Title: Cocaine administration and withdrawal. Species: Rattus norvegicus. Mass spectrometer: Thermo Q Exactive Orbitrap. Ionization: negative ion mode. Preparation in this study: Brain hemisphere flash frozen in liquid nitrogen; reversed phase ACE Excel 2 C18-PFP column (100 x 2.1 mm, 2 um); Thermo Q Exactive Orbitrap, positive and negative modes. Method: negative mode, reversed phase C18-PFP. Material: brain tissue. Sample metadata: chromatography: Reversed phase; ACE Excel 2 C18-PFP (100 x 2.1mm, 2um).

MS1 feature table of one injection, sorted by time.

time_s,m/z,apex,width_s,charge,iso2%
75,135.0,1.1e5,3,1,-
75,168.1,7.4e4,2,1,-
78,989.2,1.0e6,4,1,14
79,242.0,1.8e5,2,1,2
83,130.0,8.1e5,2,1,1
83,818.4,3.4e5,2,1,-
83,236.1,9.9e4,2,1,2
83,329.1,9.0e4,2,1,-
83,737.3,8.1e4,2,1,14
84,899.5,2.8e5,2,1,-
84,980.5,2.5e5,2,1,6
84,278.1,3.3e5,2,1,3
84,557.0,2.0e5,2,1,6
84,318.0,7.8e4,2,1,8
85,521.9,1.9e5,1,1,7
86,344.1,1.5e5,2,1,-
86,587.9,1.5e5,3,1,8
86,438.1,6.0e4,1,1,22
86,243.0,1.4e6,2,1,2
86,133.0,8.5e5,2,1,-
86,486.9,4.7e5,2,1,6
86,111.0,3.2e5,2,-,-
86,393.1,6.1e4,2,1,8
86,289.0,5.3e4,3,-,-
87,377.1,8.1e4,2,1,-
87,130.0,1.2e6,2,1,-
87,374.0,1.2e5,2,1,-
87,462.0,5.8e4,1,1,6
87,179.0,5.7e4,2,1,5
87,423.0,4.8e4,1,1,-
87,310.0,8.1e4,2,1,6
88,218.1,1.7e6,2,1,2
88,437.1,4.8e5,1,1,5
89,257.1,8.4e4,2,1,-
89,476.1,4.8e4,2,1,7
89,384.2,7.3e4,2,1,-
89,204.1,5.4e4,2,1,-
90,247.1,7.0e4,2,1,-
91,443.2,2.0e5,2,1,7
91,314.1,8.8e4,2,1,-
93,405.2,2.2e5,2,1,4
94,673.2,1.5e5,2,1,7
94,267.1,2.4e6,2,1,2
94,535.0,3.9e5,2,1,6
94,802.8,2.4e5,3,1,11
95,275.2,1.2e5,2,1,3
95,429.2,6.4e4,2,1,6
96,380.2,1.3e5,2,1,4
97,282.1,7.6e5,2,1,3
97,412.1,1.0e5,2,1,10
97,565.1,8.3e4,2,1,-
97,203.0,7.1e4,2,1,7
97,170.1,6.3e4,2,-,-
101,210.1,6.3e4,2,1,-
103,369.1,1.3e5,2,1,5
103,314.1,7.3e4,3,1,-
106,416.2,8.7e4,2,1,12
106,279.1,7.5e4,2,1,-
107,426.1,4.7e4,2,1,12
108,369.2,1.4e5,2,1,4
109,292.1,5.6e5,2,1,2
109,585.0,5.3e5,2,1,7
109,900.1,6.0e4,2,1,-
110,281.2,6.5e4,2,1,-
111,233.0,2.7e5,2,1,7
111,243.1,5.6e4,2,1,-
111,296.1,1.5e5,2,1,-
111,364.2,8.4e4,2,1,8
115,220.1,1.0e5,2,1,-
116,172.1,1.2e6,2,1,1
116,249.1,1.2e5,2,1,-
116,521.2,6.7e4,2,1,16
116,188.1,2.6e5,2,1,2
116,171.3,7.3e4,2,-,-
117,549.2,8.6e4,2,1,-
117,368.1,5.0e4,2,-,-
117,164.0,1.8e6,2,1,1
117,328.9,1.1e5,1,1,-
118,274.0,1.3e5,2,1,7
118,683.1,8.7e4,2,1,17
118,434.1,7.0e4,2,1,-
118,516.3,5.0e4,2,1,-
120,266.0,6.0e4,2,1,7
123,416.2,4.8e4,2,1,-
124,518.3,2.1e5,2,1,5
124,258.1,1.2e5,2,1,-
124,235.1,7.2e4,2,1,-
127,188.0,5.2e5,2,1,-
127,144.0,5.6e4,2,1,-
128,326.1,3.2e5,2,1,3
128,515.0,1.4e5,2,1,8
128,165.0,9.8e4,2,1,-
128,653.0,9.2e4,2,1,10
129,683.0,1.9e5,2,1,11
129,712.9,8.7e5,2,1,9
129,943.9,5.3e4,3,1,-
130,356.2,1.8e6,2,1,3
130,796.1,6.2e4,2,1,27
130,751.9,5.8e4,2,1,-
130,208.1,3.2e6,2,1,2
130,417.1,8.1e5,2,1,5
130,564.9,4.8e5,2,1,8
130,416.1,1.9e5,2,-,-
130,564.1,1.3e5,2,-,-
130,395.2,8.1e4,2,1,6
130,439.2,6.6e4,2,1,9
130,722.0,5.4e4,2,1,-
131,207.3,3.9e5,1,-,-
131,574.0,1.7e5,2,1,6
131,648.4,1.1e5,2,1,-
131,560.9,9.2e4,2,1,-
131,365.1,4.5e5,2,1,4
131,413.0,1.7e5,2,1,-
131,570.0,1.2e5,2,1,-
131,549.2,6.0e4,2,-,-
131,573.3,5.2e4,2,-,-
131,204.1,7.0e5,2,1,3
131,412.1,2.7e5,2,-,-
131,411.4,1.4e5,2,-,-
131,500.4,1.1e5,2,1,-
131,272.1,9.0e4,2,1,9
131,638.3,6.0e4,2,1,-
131,551.3,5.6e4,2,-,-
132,203.1,2.8e6,2,-,-
132,544.1,1.6e5,2,1,17
132,568.9,1.6e5,2,-,-
132,427.2,7.5e4,2,1,-
132,407.0,8.8e5,2,1,6
132,633.2,1.3e5,2,1,-
132,429.1,9.4e4,2,1,9
132,839.2,7.2e4,2,1,17
133,241.2,1.1e5,2,1,4
133,222.1,6.6e4,2,1,-
135,356.2,1.6e5,2,1,10
137,249.1,2.4e5,2,1,-
137,499.0,5.9e4,1,1,6
139,194.1,8.3e4,2,1,-
145,269.1,4.8e4,2,1,-
147,224.0,7.3e4,2,-,-
148,261.1,1.1e5,2,1,3
152,202.1,1.1e5,4,1,-
157,414.1,7.5e4,3,1,9
159,389.2,3.3e5,2,1,10
161,225.2,6.1e4,23,1,-
162,236.1,1.3e5,2,1,-
163,446.2,8.5e4,2,1,13
164,414.1,5.4e4,2,1,-
164,422.1,5.2e4,6,1,-
165,187.0,1.1e5,2,1,6
167,400.2,8.5e4,2,1,8
170,739.7,6.8e4,3,-,-
171,739.1,1.0e5,2,1,4
175,419.1,9.7e4,2,1,-
175,618.1,8.0e4,2,1,-
175,198.1,4.5e6,2,1,30
175,396.9,1.1e6,2,1,-
175,398.9,6.8e5,2,1,20
175,396.2,1.5e5,3,-,-
175,821.0,1.1e5,2,1,-
175,818.9,9.4e4,2,1,-
175,620.2,8.8e4,2,1,-
175,421.1,7.4e4,2,1,24
175,823.0,7.1e4,2,1,30
175,748.8,5.6e4,3,1,-
176,736.1,1.9e5,2,1,-
176,443.9,1.7e5,2,1,26
176,738.1,8.5e4,2,1,11
176,245.1,4.2e5,2,1,3
176,783.4,1.2e5,2,1,11
176,491.0,7.3e4,2,1,-
176,537.1,5.0e4,2,1,25
177,360.1,5.2e5,4,1,-
177,362.1,1.8e5,4,1,5
177,605.9,1.5e5,2,1,-
177,607.9,5.1e4,2,1,-
177,898.0,5.0e4,2,1,-
177,721.0,2.3e5,3,1,-
177,723.0,1.4e5,3,1,29
177,963.9,5.6e4,2,1,15
177,743.2,5.3e4,4,1,-
180,735.9,7.2e4,2,1,-
181,255.1,7.6e5,2,1,2
181,750.9,3.1e5,2,1,15
181,375.2,6.1e4,2,1,-
185,265.1,8.0e4,2,1,8
186,293.1,5.3e4,2,1,9
188,226.1,1.0e5,2,1,-
189,242.0,9.3e5,2,1,-
189,244.0,8.4e5,2,1,1
189,486.8,2.6e5,2,1,-
189,484.8,1.5e5,2,-,-
189,488.8,1.4e5,2,1,5
189,486.1,9.7e4,2,-,-
189,509.0,6.7e4,3,1,-
189,754.0,5.3e4,2,1,-
189,998.7,5.2e4,3,1,-
189,752.0,4.8e4,3,1,-
189,528.3,1.6e5,2,1,6
208,596.7,7.0e4,2,-,-
208,895.6,2.6e5,2,1,-
